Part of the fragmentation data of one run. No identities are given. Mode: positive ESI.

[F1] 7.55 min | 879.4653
217.018 8
685.435 100
819.538 2
879.463 78

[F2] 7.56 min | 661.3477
131.088 4
189.161 5
203.179 6
204.182 6
269.229 8
270.230 5
287.237 16
288.240 20
313.274 15
314.277 12
339.291 100
340.293 92
361.274 15
362.277 23
387.291 8
388.297 8
626.522 46
644.534 68

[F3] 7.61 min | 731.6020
265.252 2
294.317 4
295.319 3
307.300 4
308.302 4
339.291 94
340.294 100
367.322 2
368.326 2
392.293 49
393.297 49
462.298 4
463.302 5
467.332 2
589.553 3
590.560 41
713.568 8
729.260 2

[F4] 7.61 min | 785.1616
184.073 100
266.262 6
294.310 6
308.300 10
339.290 38
340.292 37
392.289 6
393.296 11
503.339 6
529.385 6
578.521 8
602.524 10
642.597 6
644.597 27
725.521 10
726.526 9
731.588 6
767.633 10

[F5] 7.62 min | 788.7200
86.099 2
125.001 5
184.073 100
185.076 35
770.662 13
786.171 9

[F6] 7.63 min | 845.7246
184.073 18
546.392 2
548.404 2
787.668 100
827.658 4

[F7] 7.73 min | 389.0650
116.969 34
134.979 5
152.989 2
195.036 100
371.055 18
389.064 7

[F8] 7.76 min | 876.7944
184.074 27
559.435 2
575.502 6
576.507 3
577.409 4
577.519 79
578.528 3
579.524 5
602.521 3
603.422 2
603.533 42
717.559 3
818.660 2
823.669 2
841.675 5
859.655 3
859.766 4
876.802 100

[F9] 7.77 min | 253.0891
59.065 51
88.938 3
114.953 4
116.969 88
134.979 7
152.990 3
195.036 100
253.090 9

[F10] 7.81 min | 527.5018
57.073 3
71.089 3
85.103 3
211.204 2
257.212 5
285.243 79
509.489 100
509.533 2
527.503 26

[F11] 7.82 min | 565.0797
116.968 3
195.036 26
268.949 3
310.997 6
329.007 14
353.045 2
371.055 100
565.081 10

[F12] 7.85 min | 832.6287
184.073 4
223.133 6
361.274 7
472.354 6
515.373 4
533.384 15
535.399 54
541.388 4
559.400 100
561.414 6
575.503 64
577.522 5
603.534 17
772.598 5
779.616 4
797.628 15
814.664 4
815.641 18

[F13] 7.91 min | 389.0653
116.969 33
134.979 5
152.989 3
195.036 100
371.055 17
389.066 6

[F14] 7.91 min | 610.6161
59.064 18
95.088 4
236.235 8
245.230 5
263.232 6
264.268 4
311.262 8
313.273 59
337.275 49
339.291 10
355.075 6
561.512 26
575.505 100
577.518 6
592.588 4
593.517 13
593.533 5
610.625 99

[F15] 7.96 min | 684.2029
73.050 1
147.066 2
207.032 4
221.084 7
266.999 3
281.051 5
295.104 2
324.986 1
341.019 26
355.070 18
359.027 1
400.985 3
429.089 41
445.119 1
475.004 1
489.056 2
684.203 100

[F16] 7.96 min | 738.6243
313.274 1
437.325 2
438.333 2
439.307 5
439.340 20
465.356 43
467.372 13
479.372 3
493.388 18
523.470 8
549.487 23
563.502 3
577.518 36
604.535 1
605.539 3
703.582 1
721.600 3
738.618 100

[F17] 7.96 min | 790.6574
184.073 6
195.036 5
196.037 1
465.355 1
491.373 14
492.378 1
493.388 15
516.379 1
517.384 3
519.407 2
573.488 2
575.503 1
577.516 1
601.517 10
605.550 7
755.618 1
773.624 5
790.647 100

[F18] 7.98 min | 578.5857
266.285 69
284.296 14
312.327 29
560.577 75
576.756 3
578.582 100

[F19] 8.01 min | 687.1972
59.066 3
209.034 2
221.087 3
268.999 3
341.019 5
342.021 4
343.016 6
344.019 6
356.063 2
357.068 5
358.071 4
429.089 4
430.094 6
431.088 10
432.086 11
478.002 2
652.550 3
687.202 100

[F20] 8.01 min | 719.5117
59.064 2
319.195 15
321.211 31
323.225 2
339.223 3
375.221 6
377.239 4
404.323 2
405.324 3
463.341 5
491.362 1
551.501 2
599.474 3
602.585 4
603.466 1
620.602 2
659.494 58
719.513 100

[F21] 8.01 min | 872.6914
293.212 2
545.455 4
547.476 4
573.416 2
573.487 5
575.430 5
575.505 10
577.447 5
599.507 7
601.452 2
601.520 4
627.464 9
629.475 2
837.664 4
854.691 3
855.672 3
855.738 3
872.684 100

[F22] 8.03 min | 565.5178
57.073 1
71.088 1
85.103 1
95.088 1
116.969 2
123.119 1
195.035 7
196.040 2
239.238 1
268.952 1
282.280 1
310.316 1
310.996 1
329.008 3
330.011 1
371.053 13
372.060 11
565.518 100

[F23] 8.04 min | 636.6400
59.064 25
262.252 1
263.256 1
264.269 3
266.286 1
337.271 2
339.290 4
442.298 1
560.581 1
578.588 3
600.598 1
601.517 5
618.618 7
619.531 4
634.624 1
636.639 100

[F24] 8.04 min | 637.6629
59.064 56
60.069 4
264.268 5
265.269 4
266.287 5
312.324 4
337.275 30
339.289 47
341.304 21
578.586 15
579.590 6
601.610 5
602.525 8
603.534 100
619.594 4
619.619 9
621.541 8
635.618 5

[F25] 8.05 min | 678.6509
59.064 26
263.238 7
379.285 19
381.300 79
383.316 21
407.317 68
433.330 6
461.363 12
463.380 6
489.394 31
491.409 29
517.423 14
545.457 10
573.487 59
601.518 11
602.585 7
661.541 18
678.650 100

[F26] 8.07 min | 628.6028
250.253 2
262.254 27
264.269 7
280.265 4
299.257 1
327.293 2
328.294 4
329.297 2
339.291 1
340.293 3
341.298 3
411.348 18
439.379 10
593.542 14
610.594 7
611.550 2
626.571 1
628.600 100

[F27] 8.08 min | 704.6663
59.064 12
184.074 5
185.073 1
262.250 2
264.271 1
317.210 1
319.204 3
320.199 1
407.317 6
489.393 6
489.412 1
515.420 2
517.416 3
628.591 1
628.608 4
644.514 12
646.597 3
704.665 100

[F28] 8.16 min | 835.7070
223.133 7
361.274 6
362.277 6
474.372 5
475.375 6
535.398 32
536.403 59
544.406 4
561.412 53
562.418 100
577.519 25
578.522 66
652.599 4
694.621 4
748.615 4
776.587 7
800.651 16
818.661 21

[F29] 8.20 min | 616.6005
236.238 2
250.252 10
262.253 20
264.267 4
268.262 2
276.268 4
280.262 4
327.289 1
341.304 1
342.305 1
498.149 4
557.161 7
558.167 7
581.540 4
586.595 3
598.592 6
599.550 2
616.602 100

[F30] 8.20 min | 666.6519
263.238 7
337.273 10
342.307 8
343.311 8
364.293 8
365.295 11
369.300 100
393.301 25
395.318 8
407.316 59
421.331 25
547.470 31
561.488 64
575.500 11
631.559 52
648.632 11
649.567 13
666.645 69

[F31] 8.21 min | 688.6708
59.063 13
59.073 2
215.179 1
267.267 1
295.242 3
313.252 6
341.304 26
387.288 5
466.979 1
525.002 1
599.486 2
600.499 3
600.520 1
630.621 3
653.547 10
671.501 1
671.562 12
688.671 100

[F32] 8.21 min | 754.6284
439.378 18
453.355 21
454.359 41
455.365 44
467.410 25
479.373 23
480.375 73
481.380 100
495.438 8
509.420 29
537.452 77
551.504 9
565.481 17
577.516 8
578.519 22
579.525 68
737.622 16
752.246 4

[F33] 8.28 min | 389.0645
116.969 34
134.979 5
152.990 3
195.036 100
371.055 17
389.065 6

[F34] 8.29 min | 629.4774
275.199 1
291.198 1
293.211 16
313.272 3
341.305 3
355.285 6
356.288 6
383.315 2
384.320 3
411.349 1
412.349 2
440.382 1
496.447 1
523.469 1
524.474 7
579.535 2
627.478 1
629.477 100

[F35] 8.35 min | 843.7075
195.036 2
277.215 4
543.401 2
544.405 3
545.418 2
546.421 2
549.486 20
561.449 12
587.465 20
589.479 10
602.525 2
615.496 16
719.577 3
729.600 1
783.613 2
825.695 7
826.658 8
843.701 100

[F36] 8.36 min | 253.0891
59.065 52
88.939 3
114.953 5
116.969 94
134.979 8
152.989 4
195.036 100
253.089 10

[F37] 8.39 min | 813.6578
184.073 4
219.174 1
275.199 1
277.216 6
519.440 12
521.455 2
531.404 3
533.420 11
557.418 2
559.435 2
575.506 1
585.448 1
587.468 1
613.481 23
615.500 1
771.612 1
778.667 1
813.658 100

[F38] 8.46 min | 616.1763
277.217 1
498.147 2
557.162 13
616.176 100

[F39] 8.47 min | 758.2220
147.065 3
184.073 3
207.032 2
221.084 6
266.999 1
281.052 26
295.103 2
299.062 1
326.966 2
341.018 12
355.070 10
415.036 8
429.088 14
475.004 1
503.107 20
740.657 1
741.192 1
758.221 100

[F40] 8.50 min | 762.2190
184.073 25
281.053 3
282.054 3
283.049 6
284.048 2
343.013 2
358.074 2
431.088 3
432.083 2
448.324 2
479.335 2
506.393 3
507.106 4
577.516 3
621.619 21
702.536 2
744.632 3
762.215 100

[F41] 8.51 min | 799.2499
217.018 64
243.209 3
261.220 9
393.036 3
411.046 100
517.424 11
521.454 23
543.437 10
545.456 4
571.470 13
573.487 4
577.523 3
587.055 7
599.504 25
605.074 30
781.667 22
797.143 5
799.250 18

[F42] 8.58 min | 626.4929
91.056 2
165.091 15
195.038 3
198.127 31
264.269 3
278.281 7
280.300 6
327.289 4
339.283 2
340.291 2
353.298 3
577.507 2
590.610 2
591.562 11
608.622 27
609.552 2
609.581 2
626.495 100

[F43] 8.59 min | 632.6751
262.253 2
263.256 4
266.284 77
284.295 14
292.299 3
293.211 10
294.214 9
349.347 2
366.372 7
614.622 100
630.634 3

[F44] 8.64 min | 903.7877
293.211 20
294.215 11
575.502 34
576.506 60
578.520 2
603.461 7
604.465 12
605.477 35
606.480 64
629.477 55
630.480 100
631.493 6
632.495 13
868.710 19
886.719 28
900.877 2

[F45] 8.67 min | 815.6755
151.112 1
179.143 2
184.074 5
195.036 3
277.216 16
521.456 32
523.473 1
533.420 20
551.409 1
559.435 12
561.451 8
577.516 2
587.466 11
589.480 5
615.497 28
787.694 3
813.092 1
815.677 100

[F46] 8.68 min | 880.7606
184.074 2
259.206 1
277.216 4
313.274 1
467.373 5
507.405 4
551.503 31
561.449 5
571.472 1
589.482 46
607.489 1
617.513 3
721.597 18
762.661 1
827.709 5
845.722 26
862.748 2
880.753 100

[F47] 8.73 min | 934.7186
277.217 3
491.372 4
492.377 6
493.381 4
603.533 7
604.537 13
605.540 14
615.497 14
616.501 27
617.506 34
619.524 4
773.628 3
774.633 8
775.635 26
881.750 12
899.761 51
916.788 3
934.726 100

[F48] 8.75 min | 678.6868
59.064 19
268.301 10
340.357 3
390.316 2
580.543 2
590.617 3
590.642 3
619.186 2
620.634 4
643.608 2
660.666 3
661.458 2
661.568 1
661.596 3
661.620 2
661.669 1
676.521 3
678.686 100

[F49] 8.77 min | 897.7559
277.216 5
339.289 1
491.374 1
597.487 1
603.534 20
613.482 7
615.497 45
617.512 5
641.513 1
773.627 3
783.648 4
879.743 14
897.751 100

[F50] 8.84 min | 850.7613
253.144 4
275.201 17
285.242 5
293.212 10
313.274 5
349.238 5
523.472 100
535.472 6
559.436 24
561.486 4
573.487 4
577.446 81
577.516 4
587.467 21
605.477 58
719.582 18
815.677 74
833.687 33

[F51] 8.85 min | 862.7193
545.455 13
547.471 22
549.486 19
551.501 7
552.505 11
563.465 8
565.475 6
571.471 20
573.487 28
575.502 23
591.492 7
599.502 14
605.477 18
606.480 38
809.699 8
827.712 100
844.710 8
845.718 14

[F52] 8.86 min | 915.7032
577.515 4
597.486 2
598.488 4
599.501 10
600.505 21
602.521 3
604.536 3
605.542 3
615.494 4
616.493 3
631.490 4
632.495 9
633.496 14
862.736 2
880.745 100
897.744 6
898.753 6

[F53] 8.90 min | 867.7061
179.143 1
219.175 4
275.201 4
277.217 6
573.487 11
575.503 21
585.450 4
587.466 13
589.482 9
611.466 27
613.482 9
615.497 1
639.497 1
849.697 1
864.957 1
867.704 100

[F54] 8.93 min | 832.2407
184.073 3
221.084 5
266.999 2
281.050 7
341.016 3
355.070 25
415.038 3
429.088 4
503.106 4
521.458 1
533.421 2
559.431 1
575.507 1
577.125 2
615.495 1
638.157 1
815.679 4
832.238 100

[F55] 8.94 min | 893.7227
179.143 1
219.174 2
275.201 1
277.217 6
599.503 14
601.518 8
606.479 1
611.466 10
613.481 31
615.497 5
620.496 1
637.478 1
875.712 1
890.884 1
893.720 100

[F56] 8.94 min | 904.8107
275.201 2
293.211 22
577.517 66
603.461 5
605.475 81
613.481 3
631.491 100
633.507 4
869.720 18
887.731 25
901.883 2

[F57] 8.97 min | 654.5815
266.281 1
267.288 2
285.298 3
293.210 7
369.392 1
370.394 1
398.340 3
618.647 2
619.580 1
631.473 1
634.652 1
636.653 37
652.521 1
654.579 100

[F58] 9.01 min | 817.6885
277.217 30
523.473 61
533.420 4
561.451 100
589.483 60
617.513 5
817.690 97

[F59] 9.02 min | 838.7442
521.457 37
523.472 84
538.454 10
539.459 10
547.472 63
549.487 65
550.492 8
551.498 24
564.470 8
565.475 15
575.503 37
577.518 12
592.501 10
593.505 15
621.537 9
803.712 25
821.720 24
838.743 100

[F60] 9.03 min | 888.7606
571.472 12
573.488 17
575.502 40
577.514 10
589.481 26
590.486 9
591.496 32
597.488 17
599.503 7
601.519 35
603.529 7
614.487 7
615.496 28
617.508 8
853.727 100
870.728 8
871.731 24
888.758 82

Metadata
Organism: Homo sapiens
Method: QTOF positive mode
Material: white subcutaneous adipose tissue
Title: Metabolomics Workbench ST000662 - GNPS - Lipidomics of hormone-sensitive lipase variants
Keywords: Metabolomics Workbench, ST000662, MS analysis
Accession: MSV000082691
